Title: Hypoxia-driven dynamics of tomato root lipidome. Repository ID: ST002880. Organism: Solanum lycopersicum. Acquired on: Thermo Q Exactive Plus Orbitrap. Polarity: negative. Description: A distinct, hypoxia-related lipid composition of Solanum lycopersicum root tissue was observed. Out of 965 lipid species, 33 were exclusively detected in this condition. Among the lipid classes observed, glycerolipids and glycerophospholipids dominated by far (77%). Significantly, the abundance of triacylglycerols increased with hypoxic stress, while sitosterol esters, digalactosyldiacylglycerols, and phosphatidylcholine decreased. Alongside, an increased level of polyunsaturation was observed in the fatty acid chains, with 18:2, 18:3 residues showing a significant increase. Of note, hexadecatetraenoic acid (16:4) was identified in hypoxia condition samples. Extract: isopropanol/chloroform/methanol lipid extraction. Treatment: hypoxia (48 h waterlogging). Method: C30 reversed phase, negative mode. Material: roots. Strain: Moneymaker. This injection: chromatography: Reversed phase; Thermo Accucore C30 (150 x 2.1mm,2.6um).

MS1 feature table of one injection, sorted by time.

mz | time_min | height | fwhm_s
117.9350 | 0.82 | 5.6e5 | 14
117.9177 | 0.82 | 5.2e5 | 15
170.8324 | 0.82 | 5.2e4 | 4
132.8990 | 0.84 | 4.7e5 | 9
261.9143 | 0.84 | 3.5e5 | 17
137.8907 | 0.84 | 3.0e5 | 11
393.0497 | 0.86 | 5.0e5 | 10
112.9450 | 0.86 | 4.3e5 | 12
112.9802 | 0.86 | 3.6e5 | 12
183.8971 | 0.86 | 3.3e5 | 12
255.0277 | 0.86 | 3.0e5 | 8
132.8667 | 0.86 | 3.0e5 | 13
165.8364 | 0.86 | 2.3e5 | 8
335.0989 | 0.86 | 2.2e5 | 10
163.8394 | 0.86 | 2.0e5 | 8
260.9164 | 0.86 | 2.0e5 | 12
188.9146 | 0.86 | 1.9e5 | 8
173.8682 | 0.86 | 1.9e5 | 8
204.0508 | 0.86 | 1.8e5 | 6
325.0932 | 0.89 | 5.5e5 | 10
210.8419 | 0.89 | 5.3e5 | 6
316.9480 | 0.89 | 5.2e5 | 8
226.8160 | 0.89 | 4.9e5 | 6
304.8327 | 0.89 | 4.9e5 | 6
246.8739 | 0.89 | 4.9e5 | 8
437.1576 | 0.89 | 4.7e5 | 10
270.8798 | 0.89 | 4.7e5 | 10
328.1191 | 0.89 | 4.7e5 | 13
284.7750 | 0.89 | 4.5e5 | 6
234.8477 | 0.89 | 4.4e5 | 8
162.9115 | 0.89 | 4.4e5 | 6
348.0540 | 0.89 | 4.3e5 | 8
127.0365 | 0.89 | 4.3e5 | 9
348.1011 | 0.89 | 4.3e5 | 8
358.0829 | 0.89 | 4.3e5 | 11
403.1401 | 0.89 | 4.2e5 | 13
168.8567 | 0.89 | 4.1e5 | 6
302.8357 | 0.89 | 4.1e5 | 8
298.8875 | 0.89 | 4.0e5 | 6
213.9634 | 0.89 | 4.0e5 | 10
166.8597 | 0.89 | 4.0e5 | 6
314.8616 | 0.89 | 4.0e5 | 8
236.8450 | 0.89 | 3.9e5 | 6
268.8012 | 0.89 | 3.8e5 | 6
385.1143 | 0.89 | 3.6e5 | 11
154.8797 | 0.89 | 3.6e5 | 6
288.8588 | 0.89 | 3.4e5 | 6
301.0712 | 0.89 | 3.4e5 | 11
379.1255 | 0.89 | 3.4e5 | 8
425.1587 | 0.89 | 3.3e5 | 11
282.7782 | 0.89 | 3.3e5 | 6
439.1742 | 0.89 | 3.3e5 | 10
380.8520 | 0.89 | 3.2e5 | 6
390.8810 | 0.89 | 3.2e5 | 6
119.9457 | 0.89 | 3.2e5 | 6
296.0624 | 0.89 | 3.1e5 | 8
364.0959 | 0.89 | 3.1e5 | 10
294.8038 | 0.89 | 3.0e5 | 6
286.7722 | 0.89 | 2.9e5 | 6
327.1216 | 0.89 | 2.9e5 | 8
328.8384 | 0.89 | 2.9e5 | 8
421.0912 | 0.89 | 2.8e5 | 6
324.8904 | 0.89 | 2.8e5 | 8
459.1644 | 0.89 | 2.7e5 | 8
453.1539 | 0.89 | 2.6e5 | 6
215.0324 | 0.89 | 2.6e5 | 8
292.8069 | 0.89 | 2.5e5 | 6
319.0591 | 0.89 | 2.5e5 | 8
260.8509 | 0.89 | 2.5e5 | 8
305.0518 | 0.89 | 2.4e5 | 8
299.0904 | 0.89 | 2.4e5 | 8
300.7490 | 0.89 | 2.3e5 | 6
250.0569 | 0.89 | 2.3e5 | 10
228.9933 | 0.89 | 2.3e5 | 11
242.0246 | 0.89 | 2.3e5 | 10
441.1137 | 0.89 | 2.2e5 | 6
510.1535 | 0.89 | 2.2e5 | 6
277.1194 | 0.89 | 2.2e5 | 8
176.8884 | 0.89 | 2.2e5 | 8
297.1113 | 0.89 | 2.2e5 | 6
330.8356 | 0.89 | 2.2e5 | 6
474.1770 | 0.89 | 2.1e5 | 11
370.8232 | 0.89 | 2.1e5 | 6
262.8482 | 0.89 | 2.1e5 | 6
403.1979 | 0.89 | 2.1e5 | 13
212.8391 | 0.89 | 2.1e5 | 6
212.9205 | 0.89 | 2.0e5 | 10
374.9066 | 0.89 | 2.0e5 | 6
296.8009 | 0.89 | 2.0e5 | 6
318.8095 | 0.89 | 2.0e5 | 6
350.0512 | 0.89 | 2.0e5 | 6
276.8326 | 0.89 | 1.9e5 | 6
152.9950 | 0.89 | 1.9e5 | 11
308.9164 | 0.89 | 1.9e5 | 6
396.8256 | 0.89 | 1.9e5 | 6
268.0311 | 0.89 | 1.9e5 | 6
406.8548 | 0.89 | 1.8e5 | 6
143.0338 | 0.89 | 1.8e5 | 24
257.0435 | 0.89 | 1.8e5 | 8
340.8643 | 0.89 | 1.8e5 | 6
372.8200 | 0.89 | 1.7e5 | 6
278.9221 | 0.89 | 1.7e5 | 10
483.2004 | 0.89 | 1.7e5 | 10
400.9092 | 0.89 | 1.7e5 | 6
318.0621 | 0.89 | 1.7e5 | 13
310.7779 | 0.89 | 1.7e5 | 6
374.1249 | 0.89 | 1.6e5 | 10
213.0149 | 0.89 | 1.6e5 | 10
388.7943 | 0.89 | 1.2e5 | 6
401.1089 | 0.89 | 1.0e5 | 8
398.8227 | 0.89 | 9.9e4 | 6
262.9116 | 0.89 | 8.4e4 | 8
158.9092 | 0.89 | 7.5e4 | 8
226.9962 | 0.92 | 5.5e5 | 10
186.9174 | 0.92 | 5.3e5 | 10
113.0229 | 0.92 | 4.5e5 | 11
145.0131 | 0.92 | 4.2e5 | 14
280.9083 | 0.92 | 4.1e5 | 10
338.8671 | 0.92 | 3.5e5 | 8
357.1224 | 0.92 | 2.5e5 | 8
455.1695 | 0.92 | 2.5e5 | 8
369.1323 | 0.92 | 2.4e5 | 10
257.0879 | 0.92 | 2.4e5 | 8
265.0567 | 0.92 | 2.3e5 | 10
463.1828 | 0.92 | 2.0e5 | 11
345.0747 | 0.92 | 2.0e5 | 8
272.8771 | 0.92 | 2.0e5 | 8
129.9745 | 0.92 | 1.9e5 | 8
222.8677 | 0.92 | 1.8e5 | 6
427.1734 | 0.92 | 1.8e5 | 6
431.1924 | 0.92 | 1.5e5 | 10
199.0218 | 0.92 | 1.4e5 | 8
164.0343 | 0.92 | 1.3e5 | 11
350.0981 | 0.92 | 1.3e5 | 6
147.0288 | 0.92 | 1.0e5 | 20
161.0446 | 0.94 | 3.3e5 | 13
172.0243 | 0.94 | 2.8e5 | 13
225.0612 | 0.94 | 2.4e5 | 14
348.8958 | 0.94 | 2.1e5 | 8
185.0448 | 0.94 | 1.6e5 | 12
159.0289 | 0.97 | 3.9e5 | 14
363.1303 | 0.97 | 3.6e5 | 13
201.0763 | 0.97 | 3.0e5 | 13
278.0884 | 0.97 | 2.8e5 | 8
196.0244 | 0.97 | 2.8e5 | 13
268.0595 | 0.97 | 2.7e5 | 10
167.0341 | 0.97 | 1.9e5 | 13
165.0184 | 0.97 | 1.1e5 | 13
289.1295 | 0.97 | 1.1e5 | 11
419.1565 | 1.00 | 5.2e5 | 6
217.1078 | 1.00 | 4.9e5 | 10
444.9458 | 1.00 | 4.8e5 | 11
243.1237 | 1.00 | 4.7e5 | 8
103.0386 | 1.00 | 4.7e5 | 16
186.1128 | 1.00 | 4.7e5 | 16
431.2288 | 1.00 | 4.7e5 | 13
394.1872 | 1.00 | 4.5e5 | 16
337.1509 | 1.00 | 4.4e5 | 13
449.2032 | 1.00 | 4.2e5 | 14
215.0921 | 1.00 | 4.1e5 | 11
117.0179 | 1.00 | 3.8e5 | 14
239.0923 | 1.00 | 3.7e5 | 8
130.9430 | 1.00 | 3.6e5 | 13
309.1198 | 1.00 | 3.5e5 | 14
329.0875 | 1.00 | 3.5e5 | 14
465.1985 | 1.00 | 3.5e5 | 13
231.0872 | 1.00 | 3.4e5 | 13
214.1445 | 1.00 | 3.3e5 | 11
445.1718 | 1.00 | 3.2e5 | 8
149.0234 | 1.00 | 3.2e5 | 8
358.1298 | 1.00 | 3.2e5 | 13
295.0673 | 1.00 | 3.2e5 | 9
417.2134 | 1.00 | 3.1e5 | 13
181.0499 | 1.00 | 3.1e5 | 11
203.0920 | 1.00 | 3.0e5 | 9
229.1079 | 1.00 | 3.0e5 | 8
273.1346 | 1.00 | 3.0e5 | 10
435.1878 | 1.00 | 3.0e5 | 13
115.0022 | 1.00 | 2.7e5 | 19
189.0761 | 1.00 | 2.6e5 | 13
259.1188 | 1.00 | 2.5e5 | 8
179.0342 | 1.00 | 2.5e5 | 13
203.0556 | 1.00 | 2.5e5 | 13
393.1770 | 1.00 | 2.4e5 | 9
245.1030 | 1.00 | 2.4e5 | 8
157.0107 | 1.00 | 2.4e5 | 6
237.0768 | 1.00 | 2.4e5 | 8
341.1972 | 1.00 | 2.3e5 | 16
193.0500 | 1.00 | 2.3e5 | 13
247.1187 | 1.00 | 2.3e5 | 13
214.1081 | 1.00 | 2.3e5 | 9
421.1725 | 1.00 | 2.3e5 | 9
279.1348 | 1.00 | 2.2e5 | 8
477.2343 | 1.00 | 2.2e5 | 13
154.0136 | 1.00 | 2.1e5 | 11
115.0387 | 1.00 | 2.1e5 | 18
437.2031 | 1.00 | 2.1e5 | 11
241.1080 | 1.00 | 2.0e5 | 9
569.2457 | 1.00 | 2.0e5 | 11
163.0391 | 1.00 | 2.0e5 | 13
282.1136 | 1.00 | 1.9e5 | 13
521.2241 | 1.00 | 1.9e5 | 6
271.1189 | 1.00 | 1.9e5 | 9
161.0809 | 1.00 | 1.9e5 | 11
253.1084 | 1.00 | 1.9e5 | 6
179.0554 | 1.00 | 1.8e5 | 13
127.0752 | 1.00 | 1.7e5 | 6
491.2141 | 1.00 | 1.7e5 | 14
283.1184 | 1.00 | 1.7e5 | 14
433.1721 | 1.00 | 1.6e5 | 8
190.0502 | 1.00 | 1.6e5 | 9
391.1614 | 1.00 | 1.6e5 | 11
183.0655 | 1.00 | 1.6e5 | 16
291.1355 | 1.00 | 1.6e5 | 13
331.1400 | 1.00 | 1.5e5 | 8
177.0186 | 1.00 | 1.5e5 | 12
505.2293 | 1.00 | 1.4e5 | 6
193.0345 | 1.00 | 1.4e5 | 17
467.2912 | 1.00 | 1.4e5 | 11
475.2184 | 1.00 | 1.3e5 | 9
200.1286 | 1.00 | 1.3e5 | 8
289.1659 | 1.00 | 1.3e5 | 10
101.0230 | 1.00 | 1.2e5 | 16
167.0704 | 1.00 | 1.2e5 | 13
127.0388 | 1.00 | 1.1e5 | 25
403.2338 | 1.00 | 1.1e5 | 9
375.1665 | 1.00 | 1.0e5 | 11
493.2293 | 1.02 | 5.2e5 | 8
157.0860 | 1.02 | 5.0e5 | 14
189.1125 | 1.02 | 4.8e5 | 10
320.2233 | 1.02 | 4.6e5 | 8
118.0496 | 1.02 | 4.5e5 | 6
236.0926 | 1.02 | 4.5e5 | 8
379.1616 | 1.02 | 4.3e5 | 13
177.0549 | 1.02 | 4.0e5 | 8
331.1224 | 1.02 | 3.9e5 | 10
257.1396 | 1.02 | 3.9e5 | 13
257.1031 | 1.02 | 3.8e5 | 11
497.2247 | 1.02 | 3.8e5 | 8
225.1129 | 1.02 | 3.6e5 | 11
143.0702 | 1.02 | 3.4e5 | 16
469.1934 | 1.02 | 3.3e5 | 13
165.0548 | 1.02 | 3.2e5 | 8
467.2139 | 1.02 | 3.1e5 | 6
305.1182 | 1.02 | 2.9e5 | 10
245.1394 | 1.02 | 2.9e5 | 14
231.1236 | 1.02 | 2.8e5 | 11
102.0546 | 1.02 | 2.8e5 | 6
271.1553 | 1.02 | 2.8e5 | 18
238.0719 | 1.02 | 2.8e5 | 8
301.1294 | 1.02 | 2.7e5 | 9
285.1709 | 1.02 | 2.6e5 | 16
207.0658 | 1.02 | 2.5e5 | 8
323.1866 | 1.02 | 2.4e5 | 11
213.0765 | 1.02 | 2.2e5 | 17
331.1047 | 1.02 | 2.2e5 | 11
273.0900 | 1.02 | 2.2e5 | 11
155.0703 | 1.02 | 2.2e5 | 8
311.1505 | 1.02 | 2.2e5 | 8
343.1400 | 1.02 | 2.1e5 | 13
327.1815 | 1.02 | 2.0e5 | 6
309.1461 | 1.02 | 1.8e5 | 6
267.1241 | 1.02 | 1.8e5 | 13
209.0814 | 1.02 | 1.7e5 | 18
583.2605 | 1.02 | 1.7e5 | 6
281.1395 | 1.02 | 1.6e5 | 8
651.2873 | 1.02 | 1.6e5 | 13
389.1822 | 1.02 | 1.5e5 | 13
653.3026 | 1.02 | 1.5e5 | 11
195.1020 | 1.02 | 1.5e5 | 8
357.1921 | 1.02 | 1.5e5 | 11
341.1607 | 1.02 | 1.3e5 | 16
343.1765 | 1.02 | 1.2e5 | 16
169.0497 | 1.02 | 1.1e5 | 14
509.2235 | 1.02 | 1.1e5 | 6
128.0341 | 1.02 | 1.0e5 | 14
363.1667 | 1.02 | 9.1e4 | 10
327.2179 | 1.05 | 5.5e5 | 11
213.1128 | 1.05 | 5.3e5 | 11
105.0179 | 1.05 | 5.0e5 | 10
183.1019 | 1.05 | 4.4e5 | 10
385.1881 | 1.05 | 4.0e5 | 8
312.1819 | 1.05 | 3.3e5 | 6
135.0439 | 1.05 | 3.0e5 | 8
135.0287 | 1.05 | 2.9e5 | 16
303.1451 | 1.05 | 2.4e5 | 13
266.1763 | 1.05 | 2.4e5 | 6
125.0959 | 1.05 | 2.3e5 | 11
153.0910 | 1.05 | 2.0e5 | 10
261.0980 | 1.05 | 1.9e5 | 10
168.0293 | 1.05 | 1.8e5 | 8
232.0435 | 1.05 | 1.7e5 | 8
365.1604 | 1.05 | 1.3e5 | 8
321.1710 | 1.05 | 1.3e5 | 8
639.2869 | 1.05 | 1.2e5 | 10
291.1602 | 1.05 | 1.1e5 | 11
181.0862 | 1.08 | 4.5e5 | 8
152.0343 | 1.08 | 3.7e5 | 10
120.0111 | 1.08 | 2.3e5 | 6
217.1441 | 1.08 | 2.1e5 | 10
248.1656 | 1.08 | 1.9e5 | 6
150.0008 | 1.08 | 1.8e5 | 8
412.9667 | 1.08 | 1.8e5 | 8
130.0861 | 1.08 | 1.4e5 | 6
259.1916 | 1.08 | 9.5e4 | 16
701.3546 | 1.10 | 4.3e5 | 6
199.1333 | 1.10 | 4.3e5 | 13
146.9225 | 1.10 | 3.8e5 | 10
185.1176 | 1.10 | 3.3e5 | 11
181.9734 | 1.10 | 2.1e5 | 11
333.1710 | 1.10 | 2.0e5 | 10
615.2813 | 1.10 | 1.6e5 | 6
337.1274 | 1.13 | 3.9e5 | 8
315.1816 | 1.13 | 3.6e5 | 13
421.2083 | 1.13 | 3.3e5 | 10
174.0399 | 1.13 | 2.8e5 | 11
456.1878 | 1.13 | 2.0e5 | 6
166.0500 | 1.13 | 1.7e5 | 16
349.2022 | 1.13 | 1.6e5 | 10
165.9781 | 1.13 | 1.4e5 | 14
197.1177 | 1.13 | 1.2e5 | 14
392.2081 | 1.13 | 1.2e5 | 8
243.1601 | 1.16 | 5.3e5 | 14
393.1922 | 1.16 | 4.2e5 | 8
340.2130 | 1.16 | 3.5e5 | 8
381.1533 | 1.16 | 3.3e5 | 13
319.1764 | 1.16 | 3.2e5 | 8
209.1542 | 1.16 | 2.5e5 | 10
213.1492 | 1.16 | 2.5e5 | 11
296.1504 | 1.16 | 2.5e5 | 10
661.3584 | 1.16 | 2.4e5 | 6
329.1972 | 1.16 | 2.3e5 | 13
211.1335 | 1.16 | 2.2e5 | 18
495.2872 | 1.16 | 2.2e5 | 13
423.1643 | 1.16 | 1.8e5 | 6
287.2230 | 1.16 | 1.7e5 | 10
207.0505 | 1.16 | 1.5e5 | 25
177.0912 | 1.16 | 1.4e5 | 6
283.1915 | 1.16 | 1.4e5 | 11
307.1918 | 1.16 | 1.3e5 | 10
331.1917 | 1.16 | 1.1e5 | 10
106.9171 | 1.16 | 9.8e4 | 53
207.1021 | 1.16 | 9.6e4 | 16
383.2078 | 1.16 | 9.5e4 | 11
305.1765 | 1.16 | 8.4e4 | 6
159.0392 | 1.16 | 7.8e4 | 24
331.1495 | 1.18 | 4.9e5 | 5
257.1758 | 1.18 | 4.9e5 | 6
795.2756 | 1.18 | 4.9e5 | 6
201.1490 | 1.18 | 4.7e5 | 10
207.1386 | 1.18 | 4.5e5 | 6
325.1660 | 1.18 | 3.7e5 | 16
343.2128 | 1.18 | 3.7e5 | 8
397.1481 | 1.18 | 3.1e5 | 14
231.1599 | 1.18 | 2.7e5 | 16
392.0937 | 1.18 | 2.6e5 | 6
224.0925 | 1.18 | 2.4e5 | 5
311.1867 | 1.18 | 2.4e5 | 16
225.1492 | 1.18 | 2.3e5 | 11
318.1923 | 1.18 | 2.0e5 | 6
367.0855 | 1.18 | 2.0e5 | 10
281.1758 | 1.18 | 2.0e5 | 13
279.1602 | 1.18 | 1.9e5 | 13
285.2073 | 1.18 | 1.9e5 | 14
299.1864 | 1.18 | 1.8e5 | 16
412.0835 | 1.18 | 1.8e5 | 11
273.1709 | 1.18 | 1.7e5 | 16
535.3282 | 1.18 | 1.7e5 | 5
428.0697 | 1.18 | 1.5e5 | 10
379.2134 | 1.18 | 1.4e5 | 10
245.1757 | 1.18 | 1.4e5 | 13
435.2237 | 1.18 | 1.3e5 | 11
357.2284 | 1.18 | 1.3e5 | 10
239.1651 | 1.18 | 1.3e5 | 11
351.2183 | 1.18 | 1.1e5 | 11
297.2071 | 1.18 | 1.0e5 | 8
361.1328 | 1.18 | 1.0e5 | 10
385.2233 | 1.18 | 9.2e4 | 10
194.0816 | 1.21 | 4.5e5 | 11
319.8172 | 1.21 | 3.1e5 | 6
271.1916 | 1.21 | 2.4e5 | 14
313.2385 | 1.21 | 2.3e5 | 11
414.0758 | 1.21 | 2.1e5 | 5
153.8675 | 1.21 | 1.4e5 | 11
198.9214 | 1.21 | 1.3e5 | 80
154.0625 | 1.21 | 1.3e5 | 8
118.9450 | 1.21 | 1.2e5 | 6
158.9811 | 1.21 | 9.5e4 | 22
295.1914 | 1.21 | 8.7e4 | 16
172.8292 | 1.24 | 4.9e5 | 10
163.8393 | 1.24 | 4.7e5 | 6
165.8364 | 1.24 | 4.5e5 | 6
135.8936 | 1.24 | 3.8e5 | 13
539.3126 | 1.24 | 2.8e5 | 5
132.8989 | 1.24 | 2.6e5 | 8
314.7664 | 1.24 | 2.3e5 | 8
473.2909 | 1.24 | 2.3e5 | 5
249.1494 | 1.24 | 2.1e5 | 19
312.7691 | 1.24 | 2.1e5 | 6
179.1841 | 1.24 | 2.0e5 | 18
